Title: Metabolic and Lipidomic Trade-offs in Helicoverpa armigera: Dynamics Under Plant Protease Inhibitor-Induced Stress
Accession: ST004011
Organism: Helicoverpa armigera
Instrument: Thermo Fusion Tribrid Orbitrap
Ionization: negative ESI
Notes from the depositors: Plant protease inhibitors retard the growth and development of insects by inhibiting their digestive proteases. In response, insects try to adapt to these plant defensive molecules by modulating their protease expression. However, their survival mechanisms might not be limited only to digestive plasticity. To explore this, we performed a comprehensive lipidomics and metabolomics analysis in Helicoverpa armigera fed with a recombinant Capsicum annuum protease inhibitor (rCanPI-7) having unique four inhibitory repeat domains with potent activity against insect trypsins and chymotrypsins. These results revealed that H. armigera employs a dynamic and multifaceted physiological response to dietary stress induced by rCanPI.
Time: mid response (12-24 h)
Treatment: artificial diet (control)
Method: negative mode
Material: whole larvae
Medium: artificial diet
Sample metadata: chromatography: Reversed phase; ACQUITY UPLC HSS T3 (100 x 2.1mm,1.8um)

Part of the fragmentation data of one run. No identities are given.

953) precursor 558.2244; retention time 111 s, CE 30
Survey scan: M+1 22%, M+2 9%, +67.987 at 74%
|Ion m/z|Relative|
|---:|---:|
|277.218|100|
|152.996|30|
|148.830|16|
|148.837|13|
|148.848|9|
|148.842|9|
|148.818|8|
|148.812|8|
|148.854|7|
|474.264|7|
|148.824|7|
|214.049|5|
|295.996|5|
|341.326|5|
|196.038|4|
|352.698|4|
|117.965|4|
|208.234|4|

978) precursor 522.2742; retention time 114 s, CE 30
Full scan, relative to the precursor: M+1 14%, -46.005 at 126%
|Ion m/z|Relative|
|---:|---:|
|152.996|100|
|155.000|30|
|153.999|24|
|435.242|19|
|78.959|9|
|434.241|6|
|171.006|4|

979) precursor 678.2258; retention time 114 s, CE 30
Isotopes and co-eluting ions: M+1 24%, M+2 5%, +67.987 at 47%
|Ion m/z|Relative|
|---:|---:|
|277.217|100|
|542.250|68|
|474.264|63|
|152.996|18|
|610.238|9|
|455.219|8|
|112.985|7|
|406.285|6|
|406.846|6|
|267.820|6|
|191.907|6|
|331.111|5|
|266.151|5|
|346.831|5|
|342.732|5|
|433.673|5|
|267.800|4|

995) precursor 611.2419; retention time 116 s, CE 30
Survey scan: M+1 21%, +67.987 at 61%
|Ion m/z|Relative|
|---:|---:|
|278.221|100|
|475.266|60|
|543.253|50|
|277.217|42|
|152.996|36|
|466.702|11|
|544.303|11|
|470.226|11|
|134.959|10|
|519.094|10|
|326.684|8|

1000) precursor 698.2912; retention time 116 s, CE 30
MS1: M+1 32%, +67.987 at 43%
|Ion m/z|Relative|
|---:|---:|
|112.986|100|
|604.140|9|
|494.135|9|
|240.910|9|
|489.104|8|

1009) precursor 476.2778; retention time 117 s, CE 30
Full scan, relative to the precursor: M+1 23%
|Ion m/z|Relative|
|---:|---:|
|476.279|100|
|279.223|97|
|278.221|56|
|277.218|49|
|152.996|28|
|171.006|25|
|78.959|17|
|402.242|12|
|196.038|7|
|198.042|5|
|197.041|4|
|214.049|4|
|449.168|2|
|218.967|2|
|366.765|2|
|405.907|2|
|299.706|2|

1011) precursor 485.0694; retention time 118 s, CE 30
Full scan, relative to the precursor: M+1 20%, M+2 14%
|Ion m/z|Relative|
|---:|---:|
|367.029|100|
|327.018|85|
|248.989|74|
|307.011|68|
|289.001|60|
|387.035|44|
|240.999|40|
|309.005|38|
|374.368|35|
|254.272|34|
|112.985|34|
|317.893|33|
|80.907|32|
|122.941|29|
|250.985|29|

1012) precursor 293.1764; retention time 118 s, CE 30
|Ion m/z|Relative|
|---:|---:|
|293.179|100|
|96.960|52|
|221.155|47|
|236.105|28|
|220.147|20|
|113.097|2|
|192.115|2|
|189.168|1|
|218.095|1|
|285.124|1|
|233.142|1|
|171.843|1|

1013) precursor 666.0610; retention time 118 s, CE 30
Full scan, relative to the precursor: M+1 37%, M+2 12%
|Ion m/z|Relative|
|---:|---:|
|666.061|100|
|173.484|20|
|173.493|11|
|192.716|7|
|82.664|6|
|117.163|5|
|247.350|5|
|99.619|5|
|133.993|5|

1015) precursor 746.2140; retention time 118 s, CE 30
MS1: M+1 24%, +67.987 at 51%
|Ion m/z|Relative|
|---:|---:|
|474.264|100|
|542.248|95|
|277.217|49|
|610.240|36|
|307.837|21|
|408.258|18|
|112.985|18|
|523.232|17|
|99.112|16|
|367.438|15|
|408.227|14|
|125.837|14|

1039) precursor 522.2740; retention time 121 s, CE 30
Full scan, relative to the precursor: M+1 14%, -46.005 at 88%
|Ion m/z|Relative|
|---:|---:|
|152.996|100|
|155.000|27|
|153.999|26|
|435.242|25|
|78.959|9|
|171.006|5|
|112.986|4|
|434.242|3|
|180.856|3|
|141.881|3|
|483.321|3|

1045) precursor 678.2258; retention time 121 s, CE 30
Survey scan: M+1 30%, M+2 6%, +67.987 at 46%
|Ion m/z|Relative|
|---:|---:|
|542.250|100|
|277.217|88|
|474.263|61|
|152.996|29|
|502.157|11|
|112.986|11|
|439.994|10|
|502.113|10|
|280.021|10|
|262.050|10|
|512.777|9|
|157.002|9|
|287.765|9|
|144.953|9|
|99.126|8|

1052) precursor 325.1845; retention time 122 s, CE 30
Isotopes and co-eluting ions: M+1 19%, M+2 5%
|Ion m/z|Relative|
|---:|---:|
|325.184|100|
|183.012|5|

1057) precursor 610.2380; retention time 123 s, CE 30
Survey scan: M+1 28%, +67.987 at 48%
|Ion m/z|Relative|
|---:|---:|
|277.218|100|
|542.250|54|
|152.996|42|
|474.263|32|
|455.218|18|
|262.010|14|
|280.021|9|
|372.217|5|
|505.347|5|
|196.038|5|
|157.807|5|
|272.231|5|
|404.188|5|
|82.113|5|
|357.163|5|
|156.077|4|
|191.827|4|

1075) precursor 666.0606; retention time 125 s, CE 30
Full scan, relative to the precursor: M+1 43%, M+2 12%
|Ion m/z|Relative|
|---:|---:|
|666.059|100|
|326.189|9|
|437.680|7|
|480.361|7|
|75.890|5|

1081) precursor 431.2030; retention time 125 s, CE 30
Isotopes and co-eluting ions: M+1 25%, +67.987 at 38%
|Ion m/z|Relative|
|---:|---:|
|295.228|100|
|148.832|54|
|112.985|39|
|158.978|27|
|148.820|21|
|148.844|21|
|148.826|18|
|148.856|18|
|148.838|16|
|148.850|16|
|277.218|14|
|148.814|12|
|317.211|12|
|307.084|11|
|122.132|11|
|189.894|10|
|148.867|10|
|90.894|9|

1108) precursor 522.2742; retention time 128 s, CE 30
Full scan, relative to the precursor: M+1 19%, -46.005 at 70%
|Ion m/z|Relative|
|---:|---:|
|152.996|100|
|155.000|30|
|153.999|20|
|435.244|16|
|112.985|12|
|78.959|8|
|454.285|8|
|85.942|6|
|180.885|6|

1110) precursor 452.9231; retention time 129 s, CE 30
|Ion m/z|Relative|
|---:|---:|
|112.986|100|
|152.996|41|
|171.006|35|
|78.959|24|
|180.973|18|
|378.241|9|
|324.730|6|
|248.911|5|
|84.937|5|
|82.877|5|

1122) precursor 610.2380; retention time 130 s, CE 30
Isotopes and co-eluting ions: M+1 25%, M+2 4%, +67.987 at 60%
|Ion m/z|Relative|
|---:|---:|
|277.217|100|
|542.252|57|
|152.996|49|
|474.263|41|
|583.588|12|
|125.166|11|
|121.922|10|
|104.133|9|

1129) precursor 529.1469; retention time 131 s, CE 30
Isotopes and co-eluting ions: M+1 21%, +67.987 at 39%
|Ion m/z|Relative|
|---:|---:|
|325.184|100|
|148.831|23|
|148.823|14|
|148.847|13|
|148.839|13|
|148.815|9|
|148.855|8|
|148.807|6|
|165.848|6|
|148.862|6|
|378.206|5|
|487.567|5|
|444.755|5|
|278.941|5|
|267.876|4|
|112.088|4|
|148.885|4|
|82.974|4|

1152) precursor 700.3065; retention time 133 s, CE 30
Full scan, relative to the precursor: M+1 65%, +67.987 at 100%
|Ion m/z|Relative|
|---:|---:|
|112.986|100|
|279.233|5|
|180.973|3|
|504.310|2|

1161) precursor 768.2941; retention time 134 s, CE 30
|Ion m/z|Relative|
|---:|---:|
|112.986|100|
|148.836|26|
|148.826|22|
|148.847|14|
|148.816|12|
|180.973|9|
|148.806|9|
|186.939|8|
|463.270|7|
|274.079|6|
|685.590|6|
|682.802|6|
|434.664|6|
|148.914|6|
|555.417|6|
|148.856|6|
|482.709|6|

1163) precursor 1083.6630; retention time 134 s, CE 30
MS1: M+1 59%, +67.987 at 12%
|Ion m/z|Relative|
|---:|---:|
|279.233|100|
|504.310|48|
|242.080|3|

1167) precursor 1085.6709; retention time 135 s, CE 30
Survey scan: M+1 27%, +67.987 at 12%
|Ion m/z|Relative|
|---:|---:|
|279.233|100|
|280.237|75|
|505.313|35|
|504.310|29|
|506.316|21|
|281.240|19|
|242.080|4|

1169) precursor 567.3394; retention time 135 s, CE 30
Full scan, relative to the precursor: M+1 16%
|Ion m/z|Relative|
|---:|---:|
|280.237|100|
|281.239|61|
|282.242|49|
|279.233|44|
|507.319|15|
|505.314|3|
|506.316|2|
|244.085|2|

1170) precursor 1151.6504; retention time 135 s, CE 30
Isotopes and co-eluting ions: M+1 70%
|Ion m/z|Relative|
|---:|---:|
|112.986|100|
|279.233|33|
|504.310|15|
|754.178|6|
|1075.101|5|
|649.515|4|
|736.860|4|
|1092.132|4|
|285.844|4|
|107.030|4|
|313.062|4|
|238.817|4|
|391.014|4|
|163.165|4|
|273.013|4|
|461.917|4|
|247.814|4|
|244.991|3|

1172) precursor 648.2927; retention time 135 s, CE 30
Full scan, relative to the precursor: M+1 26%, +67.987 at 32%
|Ion m/z|Relative|
|---:|---:|
|279.233|100|
|128.960|41|
|504.311|18|
|341.300|6|
|407.064|6|
|355.990|6|
|312.338|6|
|132.827|5|

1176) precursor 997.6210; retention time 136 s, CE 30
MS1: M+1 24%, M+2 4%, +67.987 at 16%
|Ion m/z|Relative|
|---:|---:|
|279.233|100|
|280.236|86|
|281.239|24|
|477.282|14|
|476.278|11|
|478.287|10|
|214.048|5|
|152.996|3|
|433.238|2|

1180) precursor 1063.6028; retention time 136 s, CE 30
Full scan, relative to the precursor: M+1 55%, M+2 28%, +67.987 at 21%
|Ion m/z|Relative|
|---:|---:|
|279.233|100|
|476.278|47|
|214.048|4|
|544.266|2|

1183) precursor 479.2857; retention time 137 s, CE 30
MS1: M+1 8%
|Ion m/z|Relative|
|---:|---:|
|280.236|100|
|282.242|72|
|281.239|53|
|279.233|28|
|152.996|8|
|171.006|6|
|78.959|5|
|405.262|3|
|216.053|2|

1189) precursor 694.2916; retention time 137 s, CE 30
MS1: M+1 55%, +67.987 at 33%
|Ion m/z|Relative|
|---:|---:|
|174.956|100|
|146.961|42|
|148.828|11|
|148.839|10|
|148.849|8|
|148.818|7|
|423.196|3|
|148.859|3|
|450.227|3|
|148.809|3|
|83.900|3|

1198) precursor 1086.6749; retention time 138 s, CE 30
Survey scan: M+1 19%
|Ion m/z|Relative|
|---:|---:|
|279.233|100|
|280.236|99|
|505.311|43|
|506.314|30|
|281.241|27|
|504.311|19|
|507.319|17|
|836.834|7|
|78.912|6|
|76.970|6|

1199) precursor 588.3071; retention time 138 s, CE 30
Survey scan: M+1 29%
|Ion m/z|Relative|
|---:|---:|
|279.233|100|
|476.278|7|
|214.048|3|
|303.233|3|

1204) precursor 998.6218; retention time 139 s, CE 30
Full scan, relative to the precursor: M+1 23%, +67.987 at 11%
|Ion m/z|Relative|
|---:|---:|
|280.237|100|
|279.233|86|
|281.240|47|
|478.290|16|
|477.282|11|
|479.295|8|
|476.277|7|
|152.996|7|
|282.241|6|
|440.668|5|
|347.981|4|
|400.376|4|
|616.309|4|
|337.809|4|

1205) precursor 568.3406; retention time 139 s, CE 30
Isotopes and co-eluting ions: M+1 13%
|Ion m/z|Relative|
|---:|---:|
|281.239|100|
|280.237|88|
|282.242|47|
|279.233|34|
|283.245|26|
|148.838|23|
|148.827|18|
|508.320|15|
|148.848|14|
|148.817|10|
|148.858|8|
|244.085|7|
|148.867|7|
|75.881|6|
|316.812|6|
|243.943|6|
|265.099|5|

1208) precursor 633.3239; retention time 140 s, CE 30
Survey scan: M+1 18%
|Ion m/z|Relative|
|---:|---:|
|112.986|100|
|113.989|7|
|280.236|5|
|279.233|4|

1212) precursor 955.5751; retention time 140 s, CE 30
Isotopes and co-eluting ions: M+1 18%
|Ion m/z|Relative|
|---:|---:|
|279.233|100|
|280.237|80|
|281.240|26|
|478.294|20|
|477.283|12|
|476.279|8|
|214.048|5|
|409.321|4|
|573.890|3|
|947.026|3|
|533.010|3|
|232.832|3|
|176.115|3|
|75.973|3|
|88.889|3|

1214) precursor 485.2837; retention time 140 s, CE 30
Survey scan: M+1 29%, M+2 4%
|Ion m/z|Relative|
|---:|---:|
|485.283|100|
|485.366|1|
|485.202|1|

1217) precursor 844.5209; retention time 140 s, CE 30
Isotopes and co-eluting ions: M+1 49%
|Ion m/z|Relative|
|---:|---:|
|325.185|100|
|696.671|5|
|798.655|4|
|279.933|4|
|811.571|4|
|537.565|4|
|471.938|4|
|200.931|3|
|237.834|3|

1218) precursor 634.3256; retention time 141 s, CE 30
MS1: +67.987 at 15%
|Ion m/z|Relative|
|---:|---:|
|112.986|100|
|279.233|36|
|114.989|18|
|485.281|13|
|362.058|11|
|511.696|10|
|618.919|9|
|408.497|9|
|408.470|9|
|397.754|8|
|102.088|8|
|272.068|8|
|81.958|8|
|152.931|7|

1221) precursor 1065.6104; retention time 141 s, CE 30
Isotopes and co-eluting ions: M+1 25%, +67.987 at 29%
|Ion m/z|Relative|
|---:|---:|
|279.233|100|
|280.236|60|
|148.828|48|
|148.838|45|
|148.848|34|
|477.283|29|
|476.280|27|
|148.818|21|
|281.240|19|
|148.807|18|
|533.398|15|
|906.098|13|
|148.859|13|
|497.794|13|
|148.888|13|
|84.892|13|
|180.078|13|
|216.873|13|

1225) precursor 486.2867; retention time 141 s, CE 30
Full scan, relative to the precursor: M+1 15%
|Ion m/z|Relative|
|---:|---:|
|486.286|100|
|173.484|1|

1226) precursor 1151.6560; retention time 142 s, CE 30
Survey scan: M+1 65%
|Ion m/z|Relative|
|---:|---:|
|112.986|100|
|279.233|37|
|504.310|20|
|633.350|7|
|912.988|7|
|545.374|6|
|375.192|6|
|637.442|6|
|448.158|6|
|186.062|6|
|351.189|6|
|284.699|6|
|416.313|6|
|82.083|6|
|87.885|5|
|206.911|5|

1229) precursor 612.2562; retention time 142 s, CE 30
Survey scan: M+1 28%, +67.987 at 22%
|Ion m/z|Relative|
|---:|---:|
|279.233|100|
|476.278|26|
|486.285|4|
|280.236|4|
|544.264|3|
|485.284|3|
|405.250|2|
|112.985|2|
|354.969|2|
|412.051|2|
|405.107|2|
|196.038|2|

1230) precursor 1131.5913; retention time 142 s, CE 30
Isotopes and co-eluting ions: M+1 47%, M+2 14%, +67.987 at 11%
|Ion m/z|Relative|
|---:|---:|
|279.233|100|
|476.279|60|
|544.265|8|
|335.364|7|
|379.433|7|
|368.951|6|
|245.167|6|

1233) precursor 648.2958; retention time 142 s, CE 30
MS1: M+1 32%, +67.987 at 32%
|Ion m/z|Relative|
|---:|---:|
|279.233|100|
|128.960|38|
|504.313|23|
|312.679|8|
|171.924|8|
|234.783|8|
|152.088|8|
|372.681|8|
|619.567|8|
|261.716|7|

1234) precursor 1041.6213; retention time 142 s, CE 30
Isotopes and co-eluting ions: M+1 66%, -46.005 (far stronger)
|Ion m/z|Relative|
|---:|---:|
|152.996|100|
|435.252|72|
|522.285|14|
|407.430|6|
|971.653|6|
|637.088|6|
|96.928|5|
|342.351|5|
|377.819|5|

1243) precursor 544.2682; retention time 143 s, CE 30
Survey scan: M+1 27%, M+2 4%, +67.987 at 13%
|Ion m/z|Relative|
|---:|---:|
|279.233|100|
|476.279|7|
|214.049|3|

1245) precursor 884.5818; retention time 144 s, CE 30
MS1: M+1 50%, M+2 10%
|Ion m/z|Relative|
|---:|---:|
|279.233|100|
|476.278|13|
|214.048|3|
|407.291|2|

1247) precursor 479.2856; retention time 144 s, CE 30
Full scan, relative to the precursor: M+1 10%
|Ion m/z|Relative|
|---:|---:|
|280.237|100|
|282.242|77|
|281.239|60|
|279.233|29|
|152.996|20|
|171.006|19|
|78.959|8|
|405.261|7|
|216.053|3|
|153.999|3|
|214.049|2|

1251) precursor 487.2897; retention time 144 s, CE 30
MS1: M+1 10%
|Ion m/z|Relative|
|---:|---:|
|487.289|100|
|173.488|5|

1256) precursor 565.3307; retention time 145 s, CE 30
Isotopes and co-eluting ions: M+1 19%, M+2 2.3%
|Ion m/z|Relative|
|---:|---:|
|280.236|100|
|279.234|54|
|505.314|13|
|242.080|3|

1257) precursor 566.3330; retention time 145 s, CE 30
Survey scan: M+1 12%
|Ion m/z|Relative|
|---:|---:|
|281.239|100|
|280.237|95|
|279.233|90|
|506.316|22|
|242.080|3|
|505.314|3|

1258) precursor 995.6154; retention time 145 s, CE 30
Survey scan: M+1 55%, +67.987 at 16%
|Ion m/z|Relative|
|---:|---:|
|279.233|100|
|476.278|17|
|214.049|3|

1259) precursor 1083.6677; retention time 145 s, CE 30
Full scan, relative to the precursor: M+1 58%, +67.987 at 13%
|Ion m/z|Relative|
|---:|---:|
|279.233|100|
|504.310|47|
|242.080|3|

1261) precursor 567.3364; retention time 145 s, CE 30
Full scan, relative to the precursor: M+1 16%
|Ion m/z|Relative|
|---:|---:|
|280.237|100|
|281.240|55|
|282.242|48|
|279.233|48|
|100.934|19|
|507.319|17|
|158.975|10|
|486.287|5|
|506.318|3|
|243.083|3|
|505.314|3|
|242.080|2|

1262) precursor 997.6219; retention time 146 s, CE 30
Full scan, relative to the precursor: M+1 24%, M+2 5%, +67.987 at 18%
|Ion m/z|Relative|
|---:|---:|
|279.233|100|
|280.236|82|
|281.240|25|
|478.289|18|
|477.283|17|
|476.279|6|
|152.996|6|
|433.237|5|
|214.049|4|
|196.038|3|
|244.118|2|
|143.069|2|
|260.849|2|
|279.303|2|
|333.703|2|
|157.991|2|
|252.198|2|
|356.924|2|

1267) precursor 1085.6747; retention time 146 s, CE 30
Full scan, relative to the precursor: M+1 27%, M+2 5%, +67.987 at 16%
|Ion m/z|Relative|
|---:|---:|
|279.233|100|
|280.236|81|
|505.313|38|
|281.239|26|
|504.313|26|
|506.318|18|
|485.282|12|
|407.065|7|
|519.525|6|
|478.987|6|
|281.890|6|
|828.284|6|
|667.556|6|
|852.487|6|
|191.191|5|

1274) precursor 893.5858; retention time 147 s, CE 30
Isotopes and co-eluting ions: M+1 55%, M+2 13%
|Ion m/z|Relative|
|---:|---:|
|485.283|100|

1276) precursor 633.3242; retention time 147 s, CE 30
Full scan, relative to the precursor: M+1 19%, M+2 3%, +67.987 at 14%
|Ion m/z|Relative|
|---:|---:|
|112.986|100|
|113.989|7|
|279.233|4|
|485.284|4|
|280.237|4|
|505.313|2|
|503.373|2|

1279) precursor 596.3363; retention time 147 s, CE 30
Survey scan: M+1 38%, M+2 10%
|Ion m/z|Relative|
|---:|---:|
|596.336|100|
|375.181|54|
|279.233|33|
|155.034|27|
|152.996|21|
|280.236|18|
|221.155|17|
|358.177|12|
|241.012|11|
|362.172|10|
|96.960|9|
|315.050|6|
|276.162|4|
|587.485|4|
|172.053|4|
|334.101|4|
|294.253|4|
|85.886|4|

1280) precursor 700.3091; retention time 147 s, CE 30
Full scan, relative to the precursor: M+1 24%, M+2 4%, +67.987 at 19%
|Ion m/z|Relative|
|---:|---:|
|112.986|100|
|354.278|3|
|475.139|2|
|136.822|2|
|674.715|2|
|279.233|2|
|124.988|2|
|551.948|2|
|459.554|2|
|140.041|2|

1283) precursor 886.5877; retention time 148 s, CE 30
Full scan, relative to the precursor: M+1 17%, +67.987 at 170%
|Ion m/z|Relative|
|---:|---:|
|279.233|100|
|280.236|94|
|281.239|38|
|478.289|28|
|477.281|17|
|476.278|13|
|196.037|6|
|859.687|4|
|214.048|4|
|354.984|4|
|482.244|4|
|409.492|4|
|236.792|4|
|453.289|4|
|77.927|3|
|115.137|3|

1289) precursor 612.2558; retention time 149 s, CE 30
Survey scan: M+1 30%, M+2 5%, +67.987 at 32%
|Ion m/z|Relative|
|---:|---:|
|279.233|100|
|476.278|47|
|486.286|12|
|408.296|4|
|485.284|4|
|196.038|3|
|214.049|3|
|544.266|3|

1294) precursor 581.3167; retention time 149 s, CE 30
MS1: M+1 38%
|Ion m/z|Relative|
|---:|---:|
|485.283|100|

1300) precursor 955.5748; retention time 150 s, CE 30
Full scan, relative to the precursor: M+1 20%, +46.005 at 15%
|Ion m/z|Relative|
|---:|---:|
|279.233|100|
|280.237|79|
|478.293|36|
|281.240|36|
|477.285|25|
|476.279|18|
|196.038|10|
|676.987|9|
|409.363|9|
|897.938|8|
|733.418|8|
|89.007|8|
|305.718|7|

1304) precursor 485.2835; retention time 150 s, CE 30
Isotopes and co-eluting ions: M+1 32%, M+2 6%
|Ion m/z|Relative|
|---:|---:|
|485.283|100|
|485.200|1|
|485.366|1|
|485.217|1|

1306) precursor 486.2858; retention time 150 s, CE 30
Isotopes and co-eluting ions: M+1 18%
|Ion m/z|Relative|
|---:|---:|
|486.286|100|
|486.203|1|
|486.370|1|
|486.352|1|

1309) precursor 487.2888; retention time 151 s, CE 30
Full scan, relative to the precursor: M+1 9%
|Ion m/z|Relative|
|---:|---:|
|487.289|100|
|173.484|1|

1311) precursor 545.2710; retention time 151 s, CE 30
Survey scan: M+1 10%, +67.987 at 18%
|Ion m/z|Relative|
|---:|---:|
|280.237|100|
|279.233|34|
|477.282|20|
|196.038|4|

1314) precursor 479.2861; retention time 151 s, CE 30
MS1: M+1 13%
|Ion m/z|Relative|
|---:|---:|
|280.236|100|
|282.242|65|
|281.239|47|
|279.233|27|
|152.996|15|
|171.006|12|
|78.959|7|
|405.261|7|
|153.999|3|
|196.038|3|
|216.053|2|
|197.041|2|
|385.759|2|

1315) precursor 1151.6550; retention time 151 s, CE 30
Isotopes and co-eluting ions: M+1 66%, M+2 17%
|Ion m/z|Relative|
|---:|---:|
|112.986|100|
|279.233|26|
|504.311|22|
|528.736|15|
|249.217|14|
|90.885|14|
|938.721|13|
|246.017|13|
|214.253|12|
|291.942|11|
|180.212|10|

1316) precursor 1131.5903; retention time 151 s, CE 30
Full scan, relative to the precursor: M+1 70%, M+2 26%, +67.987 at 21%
|Ion m/z|Relative|
|---:|---:|
|476.279|100|
|279.233|88|
|544.269|15|
|1085.216|12|
|659.167|9|
|134.133|9|
|303.119|8|
|216.899|8|
|236.757|8|

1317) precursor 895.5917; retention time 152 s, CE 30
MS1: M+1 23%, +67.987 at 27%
|Ion m/z|Relative|
|---:|---:|
|486.287|100|
|487.289|55|
|485.283|38|
|148.834|29|
|148.824|17|
|148.843|15|
|148.852|14|
|148.816|13|
|148.807|9|
|148.860|8|
|679.839|7|
|204.239|7|
|624.562|7|
|423.988|6|
|229.862|6|
|335.768|6|
|110.912|6|
|168.886|6|
